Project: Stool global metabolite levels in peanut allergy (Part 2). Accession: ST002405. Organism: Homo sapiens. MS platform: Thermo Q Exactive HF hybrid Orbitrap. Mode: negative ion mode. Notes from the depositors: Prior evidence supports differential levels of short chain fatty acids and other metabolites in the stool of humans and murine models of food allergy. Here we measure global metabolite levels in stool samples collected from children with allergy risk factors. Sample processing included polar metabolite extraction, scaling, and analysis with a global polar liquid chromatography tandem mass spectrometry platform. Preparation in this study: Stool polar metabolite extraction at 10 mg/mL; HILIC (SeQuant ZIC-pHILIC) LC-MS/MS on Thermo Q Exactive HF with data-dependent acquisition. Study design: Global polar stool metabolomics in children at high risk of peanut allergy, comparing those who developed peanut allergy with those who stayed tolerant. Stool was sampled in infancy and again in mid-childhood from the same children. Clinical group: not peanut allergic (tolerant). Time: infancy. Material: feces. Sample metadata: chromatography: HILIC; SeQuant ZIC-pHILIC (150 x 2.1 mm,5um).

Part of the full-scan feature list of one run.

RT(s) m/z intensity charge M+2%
1247 93.0178 4.2e4 - -
1249 165.0403 4.8e4 - -
1250 96.9764 3.9e4 - -
1251 89.0079 5.6e4 - -
1253 242.1256 4.8e4 - -
1254 94.9631 3.7e4 - -
1257 89.0084 5.8e4 - -
1258 117.0185 3.8e4 - -
1258 94.9626 3.7e4 - -
1259 165.0404 4.3e4 - -
1260 91.0389 6.1e4 - -
1263 121.0287 1.6e5 - -
1264 122.9668 1.6e5 - -
1264 96.9764 4.2e4 - -
1265 89.0384 5.6e4 - -
1269 117.0185 3.7e4 - -
1272 91.0389 6.6e4 - -
1272 93.0178 4.1e4 - -
1273 105.9350 4.0e4 - -
1276 89.0080 5.7e4 - -
1278 94.9919 1.4e5 - -
1278 246.9297 9.9e4 - -
1280 89.0389 5.3e4 - -
1282 91.0389 6.9e4 - -
1285 93.0178 4.1e4 - -
1287 222.9145 1.4e5 - -
1287 89.0384 6.0e4 - -
1287 101.0234 5.3e4 - -
1291 115.0392 4.1e4 - -
1294 75.0076 4.2e4 - -
1294 96.9764 4.1e4 - -
1295 94.9631 3.9e4 - -
1299 101.0598 1.3e5 - -
1299 89.0084 5.8e4 - -
1299 288.8866 4.9e4 - -
1299 281.2484 4.6e4 - -
1304 121.0287 1.5e5 - -
1304 280.8977 4.4e4 - -
1305 130.0978 5.6e4 - -
1307 89.0383 5.6e4 - -
1308 105.9350 3.9e4 - -
1309 93.0178 3.8e4 - -
1312 89.0080 5.8e4 - -
1314 96.9687 1.3e5 - -
1314 227.9154 4.4e4 - -
1318 122.9668 1.6e5 - -
1318 180.9576 1.4e5 1 -
1318 116.9277 4.1e4 - -
1321 129.0550 4.5e4 - -
1322 89.0388 5.7e4 - -
1322 89.0085 5.1e4 - -
1324 156.9425 2.3e5 - -
1326 89.0080 5.7e4 - -
1327 93.0178 4.0e4 - -
1329 116.9277 4.0e4 - -
1329 96.9764 3.7e4 - -
1330 89.0083 5.8e4 - -
1338 105.9350 3.9e4 - -
1341 140.9649 1.7e5 1 -
1341 94.9627 4.0e4 - -
1343 128.0346 3.9e4 - -
1345 89.0382 5.4e4 - -
1345 129.0913 3.8e4 - -
1349 140.9649 1.8e5 - -
1349 129.0549 4.3e4 - -
1350 116.9277 3.9e4 - -
1352 96.9763 3.8e4 - -
1352 115.0392 3.7e4 - -
1353 116.0708 9.8e4 - -
1353 101.0234 5.7e4 - -
1356 89.0384 5.9e4 - -
1359 149.0966 1.6e5 - -
1361 89.0080 6.1e4 - -
1363 121.0287 1.5e5 - -
1365 96.9763 3.8e4 - -
1366 89.0085 5.3e4 - -
1368 91.0389 6.8e4 - -
1368 93.0177 3.8e4 - -
1370 129.0550 4.4e4 - -
1372 140.9649 1.8e5 - -
1372 96.9763 3.8e4 - -
1374 75.0076 4.1e4 - -
1384 96.9590 3.8e4 - -
1388 105.9350 3.9e4 - -
1388 93.0178 3.8e4 - -
1392 89.0083 6.0e4 - -
1393 96.9763 4.6e4 - -
1393 115.0391 3.8e4 - -
1395 116.0708 9.6e4 - -
1395 129.0549 4.9e4 - -
1396 89.0383 6.1e4 - -
1402 92.0334 3.8e4 - -
1405 96.9763 4.3e4 - -
1409 89.0079 6.1e4 - -
1412 134.9604 9.3e4 - -
1412 105.9349 3.8e4 - -
1414 101.0234 4.8e4 - -
1417 128.0346 4.0e4 - -
1418 117.0184 3.9e4 - -
1420 93.0178 5.1e4 - -
1424 115.0755 2.2e5 1 -
1424 121.0286 1.7e5 1 -
1424 165.0403 7.0e4 - -
1424 89.0080 6.3e4 - -
1427 129.0548 4.6e4 - -
1429 140.9649 1.7e5 - -
1431 105.9350 4.8e4 - -
1435 247.9117 6.8e4 - -
1441 129.0551 5.3e4 - -
1441 93.0178 4.4e4 - -
1446 91.0388 8.4e4 - -
1446 89.0077 4.5e4 - -
1447 89.0385 6.4e4 - -
1447 227.9153 4.4e4 - -
1447 117.0184 4.3e4 - -
1447 93.0178 4.2e4 - -
1449 96.9763 4.0e4 - -
1451 101.0234 4.3e4 - -
1451 75.0076 3.9e4 - -
1453 91.0387 7.5e4 - -
1453 93.0178 4.0e4 - -
1453 129.0913 3.7e4 - -
1458 129.0550 4.7e4 - -
1463 96.9591 4.5e4 - -
1464 96.9764 4.2e4 - -
1464 94.9631 3.8e4 - -
1466 91.0387 6.9e4 - -
1467 89.0083 6.3e4 - -
1468 140.9649 1.7e5 - -
1471 89.0386 6.3e4 - -
1474 93.0178 5.7e4 - -
1481 91.0389 7.9e4 - -
1481 89.0388 6.0e4 - -
1485 91.0388 7.2e4 - -
1485 101.0234 4.5e4 - -
1487 105.9351 4.2e4 - -
1490 89.0079 6.5e4 - -
1492 96.9764 3.9e4 - -
1493 91.0388 7.3e4 - -
1496 95.9791 7.2e4 - -
1497 126.0165 6.0e4 - -
1497 262.9074 4.8e4 - -
1498 89.0384 6.7e4 - -
1499 300.8940 4.4e4 - -
1499 93.0178 4.3e4 - -
1499 101.0233 4.1e4 - -
1501 105.9349 4.3e4 - -
1502 130.0866 8.5e4 - -
1502 89.0085 6.0e4 - -
1504 89.0384 7.0e4 - -
1504 117.0185 4.0e4 - -
1506 115.0392 3.9e4 - -
1512 129.0549 5.4e4 - -
1515 353.8758 3.9e4 - -
1516 101.0233 4.5e4 - -
1516 333.8798 4.4e4 2 -
1518 126.0164 7.1e4 - -
1520 89.0080 6.8e4 - -
1520 94.9626 4.1e4 - -
1521 74.9897 7.4e4 - -
1521 312.9017 5.5e4 - -
1521 397.8589 4.1e4 - -
1521 115.0392 3.8e4 - -
1522 328.8791 5.8e4 - -
1524 394.8507 5.4e4 - -
1524 93.0178 4.3e4 - -
1524 101.9799 3.9e4 - -
1527 105.9350 4.0e4 - -
1530 116.0708 8.9e4 - -
1530 117.0185 4.1e4 - -
1530 91.0365 3.7e4 - -
1531 129.0549 5.6e4 - -
1533 96.9763 3.9e4 - -
1535 126.0164 5.0e4 - -
1535 101.0031 4.6e4 - -
1539 238.9127 3.9e4 - -
1541 291.8949 8.3e4 - -
1543 101.0027 4.8e4 - -
1544 89.0387 6.9e4 - -
1545 100.9666 4.1e4 - -
1548 75.0076 4.7e4 - -
1548 93.0177 4.3e4 - -
1548 101.9798 3.9e4 - -
1549 417.8551 4.0e4 - -
1551 129.0549 4.7e4 - -
1553 89.0082 7.3e4 - -
1553 117.0185 4.0e4 - -
1554 95.9791 7.0e4 - -
1554 94.9631 4.0e4 - -
1556 101.0234 5.1e4 - -
1556 120.9715 4.0e4 - -
1556 105.9350 3.8e4 - -
1560 91.0389 9.8e4 - -
1560 171.1384 7.4e4 - -
1560 250.9201 5.3e4 - -
1560 311.8912 5.3e4 - -
1561 89.0080 7.3e4 - -
1561 344.8769 6.6e4 - -
1561 100.9660 5.5e4 - -
1561 91.0051 3.7e4 - -
1562 101.0234 4.7e4 - -
1564 101.0026 6.2e4 - -
1566 89.0085 5.1e4 - -
1566 98.0237 3.8e4 - -
1567 336.8882 7.5e4 - -
1572 159.0655 3.9e4 - -
1574 334.8960 2.2e5 1 -
1574 356.8845 6.1e4 2 -
1574 283.9060 5.5e4 - -
1574 101.0232 4.3e4 - -
1574 378.8857 4.2e4 - -
1575 101.0030 9.3e4 - -
1575 89.0384 7.5e4 - -
1575 124.0006 4.0e4 - -
1575 91.0366 3.8e4 - -
1576 347.8854 1.5e5 - -
1576 272.9216 1.1e5 - -
1577 140.9774 1.4e5 - -
1577 206.9494 1.0e5 - -
1577 506.8319 7.1e4 - -
1577 397.8588 5.7e4 - -
1577 101.9799 5.6e4 - -
1577 364.8730 5.2e4 - -
1577 389.8698 4.8e4 - -
1577 356.9039 4.7e4 - -
1577 93.0178 4.6e4 - -
1579 367.8814 1.0e5 - -
1579 96.9872 8.3e4 - -
1579 89.0388 7.7e4 - -
1579 440.8604 7.6e4 - -
1579 312.9141 4.0e4 - -
1579 824.7241 4.0e4 - -
1579 92.0334 3.9e4 - -
1580 84.9896 4.7e4 - -
1580 117.0184 4.3e4 - -
1581 129.0548 6.1e4 - -
1584 100.9664 8.7e4 - -
1584 612.7961 7.8e4 - -
1584 89.0083 7.5e4 - -
1584 145.9782 3.9e4 - -
1585 484.8501 5.3e4 - -
1585 101.0234 4.5e4 - -
1585 128.0345 4.1e4 - -
1585 105.9350 4.0e4 - -
1588 89.0383 6.6e4 - -
1588 101.0026 6.5e4 - -
1588 117.0184 4.0e4 - -
1589 101.9798 3.8e4 - -
1590 409.8664 4.1e4 2 -
1591 303.9022 6.7e4 2 -
1591 126.0163 6.4e4 - -
1594 91.0388 8.0e4 - -
1594 89.0078 6.2e4 - -
1594 129.0549 4.5e4 - -
1594 115.0392 4.3e4 - -
1598 128.0345 3.9e4 - -
1600 129.0549 6.2e4 - -
1602 262.9074 4.1e4 - -
1603 126.0164 7.2e4 - -
1603 140.9774 5.3e4 - -
1604 92.0205 7.7e4 1 -
1607 93.0178 4.9e4 - -
1609 93.0003 9.6e4 - -
1609 101.0031 3.9e4 - -
1611 101.0234 5.4e4 - -
1612 300.8941 4.1e4 2 -
1613 89.0080 6.6e4 - -
1614 247.9116 4.5e4 - -
1614 120.9715 4.2e4 - -
1614 92.0334 3.9e4 - -
1620 91.0388 7.4e4 - -
1621 89.0386 7.3e4 - -
1622 101.0233 4.2e4 - -
1624 90.0267 1.2e5 - -
1625 91.0389 9.3e4 - -
1625 95.9791 7.3e4 1 -
1630 156.9425 1.8e5 - -
1630 134.9604 8.4e4 - -
1634 96.9763 3.9e4 - -
1635 139.9748 7.4e4 - -
1637 89.0083 6.8e4 - -
1638 129.0548 4.7e4 - -
1638 310.8775 3.8e4 - -
1639 244.9055 5.4e4 - -
1642 116.0709 6.8e4 - -
1643 204.9128 2.1e5 - -
1643 126.0164 4.6e4 - -
1646 96.9763 4.0e4 - -
1646 115.0392 3.8e4 - -
1646 117.0184 3.8e4 - -
1647 166.0536 8.0e4 - -
1647 93.0178 5.0e4 - -
1649 129.0549 6.2e4 - -
1649 165.0404 5.6e4 - -
1649 111.0191 3.9e4 - -
1651 162.9392 5.2e4 - -
1652 126.0163 5.5e4 - -
1652 117.9538 4.2e4 - -
1654 95.9792 5.4e4 - -
1654 143.0706 4.2e4 - -
1654 129.0914 3.8e4 - -
1655 116.9355 1.4e5 - -
1655 89.0080 8.2e4 - -
1655 74.9667 5.3e4 - -
1655 161.9439 5.3e4 - -
1655 91.0051 4.1e4 - -
1657 116.0708 8.6e4 - -
1657 156.9127 6.4e4 - -
1657 101.0234 5.1e4 - -
1657 128.0345 4.9e4 - -
1657 161.9568 4.6e4 - -
1657 117.0185 3.8e4 - -
1657 151.0394 3.8e4 - -
1658 140.0041 6.0e4 - -
1659 116.9811 1.7e5 - -
1659 160.9850 1.4e5 - -
1659 89.0383 7.8e4 - -
1659 87.0077 5.9e4 - -
1659 118.9628 5.0e4 - -
1661 116.9356 1.7e5 - -
1661 160.9114 1.5e5 - -
1661 96.9688 6.5e4 - -
1661 139.9444 5.8e4 - -
1661 198.8536 4.4e4 - -
1661 95.9674 4.1e4 - -
1662 115.0391 4.3e4 - -
1662 114.0551 4.1e4 - -
1663 156.9389 2.4e5 - -
1663 398.8176 1.7e5 - -
1663 276.8535 1.6e5 - -
1663 119.0008 1.3e5 - -
1663 360.8620 1.2e5 - -
1663 116.0708 9.7e4 - -
1663 238.8849 8.8e4 - -
1663 374.7734 8.3e4 - -
1663 165.0402 7.4e4 - -
1663 358.7993 7.2e4 - -
1663 161.9440 7.1e4 - -
1663 382.8436 5.7e4 - -
1663 93.0178 4.9e4 - -
1663 105.9350 4.2e4 - -
1663 278.8518 3.8e4 - -
1665 320.8434 2.1e5 - -
1665 200.9413 1.7e5 - -
1665 436.7736 1.6e5 - -
1665 292.8275 1.6e5 - -
1665 242.8947 1.3e5 - -
1665 282.8874 1.3e5 - -
1665 420.7996 1.1e5 - -
1665 254.8626 1.0e5 - -
1665 254.8714 9.3e4 - -
1665 244.9315 7.1e4 - -
1665 144.9538 7.0e4 - -
1665 93.0002 6.8e4 - -
1665 92.0333 5.0e4 - -
1665 536.7305 4.9e4 - -
1665 128.0345 4.6e4 - -
1665 498.7745 4.4e4 - -
1665 98.9658 3.8e4 - -
1666 89.0387 8.2e4 - -
1666 184.9289 6.9e4 - -
1666 400.8155 6.0e4 - -
1666 294.8254 4.2e4 - -
1666 91.0367 4.2e4 - -
1666 96.0019 3.8e4 - -
1667 177.9308 1.4e5 - -
1667 166.0535 7.1e4 - -
1667 93.0178 7.0e4 - -
1667 159.9649 6.5e4 - -
1667 438.7716 6.0e4 - -
1667 117.9540 5.6e4 - -
1667 218.9136 4.5e4 - -
1668 74.9667 8.8e4 - -
1668 183.9650 4.2e4 - -
1668 96.9764 4.0e4 - -
1668 161.9568 3.8e4 - -
1668 156.9515 3.8e4 - -
1670 116.9360 1.6e5 - -
1670 160.9123 1.5e5 - -
1670 139.9447 5.4e4 - -
1670 322.8413 4.9e4 - -
1670 198.8545 4.1e4 - -
1670 140.9389 4.0e4 - -
1670 91.0052 3.9e4 - -
1670 94.9631 3.9e4 - -
1671 161.9522 2.0e5 - -
1671 162.9528 1.1e5 - -
1671 89.0084 8.1e4 - -
1671 144.9538 7.6e4 - -
1671 117.9621 6.2e4 - -
1671 182.9101 4.2e4 - -
1672 100.9636 5.3e4 - -
1672 129.0913 5.1e4 - -
1672 145.9490 4.1e4 - -
1673 129.0550 8.1e4 - -
1673 115.0393 3.9e4 - -
1673 75.0440 3.8e4 - -
1674 116.9811 1.4e5 - -
1674 133.0862 1.3e5 - -
1674 116.9353 1.3e5 - -
